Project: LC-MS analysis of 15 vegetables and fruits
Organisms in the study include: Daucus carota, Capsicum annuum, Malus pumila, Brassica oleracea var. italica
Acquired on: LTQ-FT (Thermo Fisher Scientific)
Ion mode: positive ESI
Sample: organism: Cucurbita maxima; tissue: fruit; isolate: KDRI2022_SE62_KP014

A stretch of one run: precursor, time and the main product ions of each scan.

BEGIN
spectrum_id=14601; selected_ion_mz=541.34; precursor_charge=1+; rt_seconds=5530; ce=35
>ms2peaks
185.03 <217>
202.96 <913>
207.07 <172>
259.09 <701>
361.67 <191>
379.30 <387>
411.35 <282>
467.12 <165>
481.22 <151>
505.20 <263>
517.49 <170>
522.59 <641>
523.51 <1000>
524.28 <391>
END

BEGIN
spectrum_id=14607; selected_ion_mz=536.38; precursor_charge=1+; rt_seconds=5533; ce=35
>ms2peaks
155.04 <73>
265.15 <92>
321.53 <135>
357.21 <188>
380.34 <119>
404.48 <135>
446.06 <84>
459.43 <149>
485.87 <75>
487.05 <66>
493.52 <108>
501.41 <90>
505.17 <1000>
518.53 <366>
END

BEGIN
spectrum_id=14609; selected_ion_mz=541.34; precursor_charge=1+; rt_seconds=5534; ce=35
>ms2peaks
171.00 <209>
185.03 <191>
203.02 <593>
224.99 <210>
259.05 <563>
379.30 <481>
451.15 <132>
467.52 <155>
483.45 <143>
495.33 <190>
505.35 <144>
509.09 <133>
523.25 <1000>
524.35 <273>
END

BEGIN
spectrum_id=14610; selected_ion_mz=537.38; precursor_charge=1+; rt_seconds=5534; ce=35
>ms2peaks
281.23 <1000>
282.36 <356>
364.28 <197>
393.19 <287>
479.24 <160>
481.02 <197>
485.83 <267>
488.23 <188>
491.23 <200>
505.09 <186>
506.12 <623>
518.88 <232>
519.48 <588>
520.19 <212>
END

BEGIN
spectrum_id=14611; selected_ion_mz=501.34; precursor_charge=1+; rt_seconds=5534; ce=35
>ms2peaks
265.23 <121>
339.28 <1000>
349.17 <41>
355.35 <97>
373.30 <147>
381.30 <68>
391.20 <65>
409.19 <96>
423.48 <77>
429.47 <58>
447.34 <340>
465.44 <178>
482.64 <38>
483.37 <387>
END

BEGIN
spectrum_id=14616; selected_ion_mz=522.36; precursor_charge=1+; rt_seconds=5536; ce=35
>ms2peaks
183.98 <1000>
504.38 <638>
END

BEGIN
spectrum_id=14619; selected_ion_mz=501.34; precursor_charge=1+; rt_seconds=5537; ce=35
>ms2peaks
201.04 <35>
247.31 <53>
265.32 <171>
283.24 <42>
307.30 <39>
339.37 <1000>
349.28 <58>
355.29 <51>
373.38 <145>
391.32 <42>
423.31 <60>
447.31 <267>
465.32 <222>
483.35 <363>
END

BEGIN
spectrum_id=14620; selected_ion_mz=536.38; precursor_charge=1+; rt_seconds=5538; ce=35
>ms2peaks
281.28 <1000>
282.23 <274>
357.83 <244>
373.95 <125>
379.27 <116>
436.12 <129>
440.43 <162>
463.19 <118>
487.08 <121>
492.79 <218>
506.25 <765>
519.41 <531>
520.68 <211>
521.52 <125>
END

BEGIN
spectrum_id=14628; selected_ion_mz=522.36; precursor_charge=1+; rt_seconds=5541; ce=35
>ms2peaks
183.96 <1000>
504.40 <583>
505.34 <42>
END

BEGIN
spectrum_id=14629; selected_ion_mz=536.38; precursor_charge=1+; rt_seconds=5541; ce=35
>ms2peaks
245.14 <55>
281.37 <235>
311.75 <71>
385.97 <65>
457.53 <67>
463.39 <57>
477.37 <87>
483.17 <62>
488.27 <108>
494.57 <57>
506.10 <1000>
518.84 <179>
519.52 <216>
520.43 <91>
END

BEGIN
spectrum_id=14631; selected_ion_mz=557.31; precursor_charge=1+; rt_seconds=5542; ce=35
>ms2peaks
178.80 <257>
327.18 <201>
331.12 <228>
351.24 <242>
352.87 <246>
365.37 <200>
422.59 <246>
430.47 <314>
454.07 <279>
487.39 <515>
520.87 <282>
525.19 <309>
538.62 <575>
539.41 <1000>
END

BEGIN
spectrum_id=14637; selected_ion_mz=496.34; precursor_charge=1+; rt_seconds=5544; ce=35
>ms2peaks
183.94 <362>
478.35 <1000>
END

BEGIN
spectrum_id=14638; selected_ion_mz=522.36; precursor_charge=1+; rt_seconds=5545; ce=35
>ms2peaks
184.06 <1000>
504.40 <682>
505.35 <38>
END

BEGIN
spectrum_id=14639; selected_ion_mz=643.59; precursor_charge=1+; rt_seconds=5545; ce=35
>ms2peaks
253.96 <282>
295.21 <207>
335.39 <680>
337.46 <318>
356.16 <344>
433.39 <442>
455.35 <313>
483.28 <317>
517.22 <235>
585.50 <226>
594.45 <375>
597.17 <235>
620.69 <533>
625.41 <1000>
END

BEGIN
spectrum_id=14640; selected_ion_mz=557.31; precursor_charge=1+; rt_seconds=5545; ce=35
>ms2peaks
244.90 <511>
277.22 <226>
310.32 <214>
449.43 <350>
455.29 <219>
487.31 <1000>
490.26 <357>
506.51 <258>
507.30 <320>
511.58 <200>
525.55 <199>
529.43 <226>
538.70 <581>
539.57 <297>
END

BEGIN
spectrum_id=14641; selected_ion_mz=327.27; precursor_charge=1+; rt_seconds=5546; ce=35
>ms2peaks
111.01 <29>
128.98 <37>
130.02 <24>
142.86 <25>
170.16 <26>
200.14 <34>
214.18 <52>
228.03 <55>
250.08 <51>
282.34 <86>
292.21 <36>
297.09 <24>
300.26 <24>
310.17 <1000>
END

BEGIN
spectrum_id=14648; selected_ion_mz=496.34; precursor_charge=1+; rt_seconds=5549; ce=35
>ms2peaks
184.03 <327>
478.33 <1000>
END

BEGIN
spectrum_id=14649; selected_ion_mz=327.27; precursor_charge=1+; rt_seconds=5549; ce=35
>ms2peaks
112.00 <25>
128.95 <40>
129.96 <37>
213.22 <23>
213.97 <69>
227.15 <22>
228.11 <46>
249.39 <23>
250.21 <54>
282.21 <61>
292.31 <53>
310.19 <1000>
END

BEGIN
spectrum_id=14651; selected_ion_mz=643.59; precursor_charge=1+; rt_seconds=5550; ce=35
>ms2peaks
282.84 <120>
335.49 <734>
336.60 <809>
363.31 <192>
367.16 <235>
502.20 <256>
511.69 <125>
572.68 <257>
597.90 <217>
599.58 <123>
607.45 <217>
611.86 <242>
625.26 <1000>
626.08 <345>
END

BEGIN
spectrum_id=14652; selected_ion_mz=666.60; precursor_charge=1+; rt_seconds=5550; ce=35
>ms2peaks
263.10 <76>
324.57 <135>
340.97 <161>
389.49 <79>
428.91 <181>
459.34 <84>
497.58 <122>
549.05 <117>
586.56 <115>
599.47 <86>
607.23 <113>
618.17 <132>
649.43 <1000>
651.49 <101>
END

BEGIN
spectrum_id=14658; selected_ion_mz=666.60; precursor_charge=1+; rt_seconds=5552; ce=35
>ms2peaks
257.24 <358>
381.80 <349>
444.47 <341>
493.16 <446>
509.31 <510>
553.24 <500>
579.34 <514>
592.88 <447>
609.21 <375>
630.42 <1000>
631.39 <380>
635.28 <642>
648.21 <491>
649.29 <588>
END

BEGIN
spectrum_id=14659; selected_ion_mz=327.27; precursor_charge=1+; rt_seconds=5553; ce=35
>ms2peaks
128.92 <26>
129.90 <24>
142.98 <30>
213.20 <20>
214.03 <39>
227.09 <28>
228.16 <43>
249.23 <33>
250.31 <62>
282.16 <66>
292.23 <34>
297.13 <31>
310.16 <1000>
END

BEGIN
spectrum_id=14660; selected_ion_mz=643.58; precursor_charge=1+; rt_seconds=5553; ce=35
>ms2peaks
282.76 <138>
335.48 <661>
345.29 <122>
355.04 <137>
371.04 <180>
443.19 <219>
495.11 <184>
507.53 <128>
569.34 <159>
576.12 <143>
598.95 <412>
625.29 <1000>
625.91 <278>
643.24 <262>
END

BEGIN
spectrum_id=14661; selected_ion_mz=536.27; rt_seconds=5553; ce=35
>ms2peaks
223.23 <21>
262.97 <23>
265.04 <49>
385.01 <69>
399.06 <58>
487.12 <56>
505.11 <1000>
517.65 <48>
518.32 <40>
END

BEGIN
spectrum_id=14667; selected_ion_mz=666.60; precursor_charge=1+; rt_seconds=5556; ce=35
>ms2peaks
310.63 <351>
317.44 <375>
449.09 <322>
453.50 <307>
477.67 <383>
549.71 <320>
568.33 <345>
610.32 <832>
613.19 <458>
617.25 <378>
621.02 <578>
631.32 <718>
648.44 <1000>
649.28 <459>
END

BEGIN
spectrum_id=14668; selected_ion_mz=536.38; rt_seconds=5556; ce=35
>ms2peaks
222.96 <37>
263.06 <37>
265.06 <53>
383.15 <48>
384.89 <67>
399.08 <84>
462.08 <22>
487.10 <31>
505.17 <1000>
518.49 <57>
519.48 <22>
END

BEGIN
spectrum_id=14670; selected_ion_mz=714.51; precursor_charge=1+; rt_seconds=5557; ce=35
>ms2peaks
573.42 <1000>
695.27 <28>
696.31 <25>
END

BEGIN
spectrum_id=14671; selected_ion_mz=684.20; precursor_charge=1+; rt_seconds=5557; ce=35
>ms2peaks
221.14 <48>
325.20 <66>
341.08 <660>
355.15 <200>
358.59 <34>
370.90 <21>
429.05 <1000>
445.03 <29>
665.41 <86>
END

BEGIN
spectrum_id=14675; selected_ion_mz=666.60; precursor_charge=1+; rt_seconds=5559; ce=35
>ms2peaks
323.11 <332>
384.43 <227>
476.34 <240>
495.24 <210>
532.11 <305>
554.51 <535>
599.10 <646>
610.25 <610>
630.18 <1000>
631.38 <231>
632.24 <368>
636.48 <412>
647.80 <448>
648.50 <658>
END

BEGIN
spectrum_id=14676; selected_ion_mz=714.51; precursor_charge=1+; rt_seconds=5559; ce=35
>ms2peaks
573.49 <1000>
671.77 <24>
682.13 <27>
696.11 <26>
END
